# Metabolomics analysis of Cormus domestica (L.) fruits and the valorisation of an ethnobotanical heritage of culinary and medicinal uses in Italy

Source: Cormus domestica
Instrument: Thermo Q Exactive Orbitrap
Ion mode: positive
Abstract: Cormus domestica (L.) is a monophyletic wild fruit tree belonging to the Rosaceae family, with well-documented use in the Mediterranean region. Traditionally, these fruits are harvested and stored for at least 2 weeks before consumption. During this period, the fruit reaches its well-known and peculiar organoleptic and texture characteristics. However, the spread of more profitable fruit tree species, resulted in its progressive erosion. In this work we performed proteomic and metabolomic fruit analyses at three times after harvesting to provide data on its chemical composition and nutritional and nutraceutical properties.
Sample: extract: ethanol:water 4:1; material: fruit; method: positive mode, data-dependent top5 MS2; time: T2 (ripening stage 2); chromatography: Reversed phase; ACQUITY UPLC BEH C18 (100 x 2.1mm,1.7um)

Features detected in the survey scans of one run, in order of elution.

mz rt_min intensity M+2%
528.8590 7.03 2.7e6 -
237.1465 7.03 1.6e6 -
543.4053 7.03 1.0e6 -
565.8611 7.03 8.5e5 -
390.8014 7.03 7.6e5 -
540.3568 7.03 6.5e5 -
243.0991 7.05 2.6e6 -
289.0957 7.05 2.3e6 -
234.1697 7.05 1.8e6 -
236.1853 7.05 1.4e6 -
145.1222 7.05 1.4e6 -
266.1961 7.05 1.1e6 -
305.0679 7.05 7.9e5 -
280.2117 7.05 7.4e5 -
244.2270 7.05 7.4e5 -
233.0910 7.06 1.5e6 -
98.9840 7.06 1.5e6 -
211.1091 7.06 1.0e6 -
257.1356 7.06 8.4e5 -
241.1771 7.07 1.8e6 -
261.2059 7.09 3.1e6 -
311.1463 7.10 2.4e6 -
385.1830 7.10 2.0e6 -
425.2144 7.10 1.3e6 -
177.0882 7.10 1.3e6 -
321.1671 7.10 9.4e5 -
211.1299 7.11 1.7e6 -
195.1371 7.11 9.5e5 -
369.1881 7.13 2.0e6 -
313.1619 7.13 1.9e6 -
325.1989 7.13 7.9e5 -
427.2300 7.15 4.6e6 -
214.0893 7.15 3.2e6 -
236.0713 7.15 2.3e6 -
265.1408 7.15 1.9e6 -
207.1741 7.15 1.2e6 -
243.1589 7.15 7.5e5 -
244.2058 7.17 4.3e6 -
265.1772 7.17 3.1e6 -
241.1771 7.17 1.5e6 -
